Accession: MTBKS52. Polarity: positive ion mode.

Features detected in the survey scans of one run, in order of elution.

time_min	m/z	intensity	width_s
11.15	412.205	1.4e1	3
11.15	158.009	9.1e0	6
11.15	527.257	4.2e1	7
11.15	115.968	2.3e1	7
11.15	637.207	2.1e1	5
11.15	300.982	9.1e0	5
11.17	128.955	2.2e1	18
11.17	101.077	1.2e1	4
11.18	561.286	4.6e1	5
11.18	184.989	1.6e1	4
11.18	355.293	1.6e1	5
11.18	291.203	1.2e1	3
11.19	559.188	2.8e1	4
11.19	287.638	1.9e1	5
11.19	113.019	1.4e1	9
11.19	1139.439	1.2e1	4
11.20	982.553	2.5e1	5
11.20	1056.567	9.1e0	4
11.20	600.187	1.3e1	3
11.21	527.246	4.6e1	15
11.21	182.990	2.3e1	5
11.22	596.326	3.1e1	5
11.22	453.246	1.5e1	4
11.22	229.055	1.2e1	6
11.22	548.294	8.1e0	4
11.23	469.250	5.1e1	6
11.23	632.208	4.3e1	14
11.24	452.254	5.8e1	6
11.24	113.970	4.6e1	7
11.24	291.204	1.4e1	5
11.24	536.224	1.0e1	7
11.24	287.138	9.1e0	6
11.25	535.223	1.7e1	2
11.25	1009.503	1.3e1	5
11.25	155.004	2.1e1	4
11.25	1025.601	1.3e1	6
11.25	117.964	9.1e0	8
11.27	538.301	1.4e1	4
11.28	539.274	1.0e1	4
11.29	158.012	8.5e0	5
